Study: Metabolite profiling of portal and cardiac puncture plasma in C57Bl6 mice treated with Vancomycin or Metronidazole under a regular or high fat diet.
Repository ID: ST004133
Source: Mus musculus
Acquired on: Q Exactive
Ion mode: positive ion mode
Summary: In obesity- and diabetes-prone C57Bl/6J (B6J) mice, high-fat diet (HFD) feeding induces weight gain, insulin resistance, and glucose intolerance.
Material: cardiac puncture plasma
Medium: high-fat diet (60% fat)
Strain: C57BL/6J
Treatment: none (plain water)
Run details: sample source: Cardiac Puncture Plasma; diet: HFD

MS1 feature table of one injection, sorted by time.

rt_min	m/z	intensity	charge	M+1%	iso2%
0.33	123.078	6.1e5	-	-	-
0.34	140.999	2.2e6	-	-	-
0.35	204.047	2.4e6	1	6	4
0.35	240.241	2.4e6	1	16	-
0.35	141.138	1.6e6	1	6	-
0.35	186.195	9.5e5	1	10	-
0.35	171.148	8.6e5	-	-	-
0.35	212.211	7.5e5	1	13	-
0.35	216.242	6.0e5	1	12	-
0.35	188.211	5.4e5	-	-	-
0.35	184.180	5.0e5	1	10	-
0.35	143.958	4.3e5	-	-	-
0.35	187.179	3.6e5	-	-	-
0.35	104.106	3.4e5	-	-	-
0.35	161.164	3.0e5	-	-	-
0.35	203.051	2.7e5	-	-	-
0.35	118.085	2.3e5	-	-	-
0.35	80.947	2.2e5	-	-	-
0.35	758.560	2.0e5	1	65	-
0.35	268.272	1.8e5	-	-	-
0.35	114.066	1.8e5	-	-	-
0.35	144.137	2.5e6	1	9	-
0.35	171.184	2.2e6	1	12	2
0.35	117.138	1.4e6	-	-	-
0.35	111.091	9.4e5	-	-	-
0.35	118.122	8.2e5	-	-	-
0.35	284.204	5.9e5	-	-	-
0.35	130.158	4.8e5	-	-	-
0.35	101.119	4.6e5	-	-	-
0.35	187.216	4.3e5	1	10	-
0.35	74.098	4.3e5	-	-	-
0.35	118.064	4.0e5	1	9	-
0.35	88.075	3.9e5	-	-	-
0.35	244.273	3.8e5	-	-	-
0.35	156.149	3.6e5	-	-	-
0.35	116.106	3.6e5	-	-	-
0.35	87.091	3.4e5	-	-	-
0.35	157.169	2.9e5	-	-	-
0.35	102.131	2.8e5	-	-	-
0.35	141.958	2.7e5	-	-	-
0.35	146.153	2.5e5	-	-	-
0.35	328.230	2.4e5	-	-	-
0.35	145.953	2.4e5	-	-	-
0.35	102.124	2.4e5	-	-	-
0.35	182.984	2.1e5	-	-	-
0.35	160.180	2.1e5	-	-	-
0.35	126.021	2.0e5	-	-	-
0.35	113.107	1.9e5	-	-	-
0.35	90.976	1.7e5	-	-	-
0.36	75.099	2.6e6	-	-	-
0.36	212.073	4.2e5	1	9	18
0.36	74.094	3.2e5	-	-	-
0.36	168.037	2.0e5	-	-	-
0.36	240.179	1.1e6	1	11	-
0.39	163.132	1.1e6	-	-	-
0.39	196.153	6.3e5	1	10	-
0.39	144.981	6.2e5	-	-	-
0.39	146.979	3.6e5	-	-	-
0.40	296.043	4.7e5	1	5	-
0.41	135.101	3.9e5	-	-	-
0.41	111.019	3.4e5	-	-	-
0.46	100.075	2.4e5	-	-	-
0.48	111.020	5.7e5	-	-	-
0.48	86.096	3.2e5	-	-	-
0.48	79.021	9.8e5	-	-	-
0.48	139.987	2.9e5	-	-	-
0.50	111.020	5.7e5	-	-	-
0.53	163.132	9.8e5	-	-	-
0.56	132.530	2.3e5	-	-	-
0.57	140.995	3.8e5	-	-	-
0.57	131.533	5.3e5	-	-	-
0.57	112.017	2.5e5	-	-	-
0.59	111.020	5.6e5	-	-	-
0.60	79.021	1.0e6	-	-	-
0.60	139.987	3.1e5	-	-	-
0.60	228.006	2.2e5	-	-	-
0.61	184.984	2.1e6	-	-	-
0.62	111.020	5.7e5	-	-	-
0.63	74.096	2.8e6	-	-	-
0.64	85.039	1.7e5	-	-	-
0.69	114.091	2.6e5	-	-	-
0.70	74.096	1.5e6	-	-	-
0.73	111.020	6.2e5	-	-	-
0.73	163.132	9.2e5	-	-	-
0.73	131.533	5.3e5	-	-	-
0.73	139.987	3.1e5	-	-	-
0.74	111.020	6.1e5	-	-	-
0.74	132.530	2.4e5	-	-	-
0.75	112.017	2.5e5	-	-	-
0.78	163.132	9.3e5	-	-	-
0.80	79.021	1.0e6	-	-	-
0.80	139.987	3.1e5	-	-	-
0.81	111.020	6.0e5	-	-	-
0.82	226.011	5.5e5	-	-	-
0.82	85.039	2.2e5	-	-	-
0.84	74.096	9.6e5	-	-	-
0.88	85.039	2.3e5	-	-	-
0.89	173.077	4.0e5	-	-	-
0.89	186.980	8.2e5	-	-	-
0.91	111.020	6.0e5	-	-	-
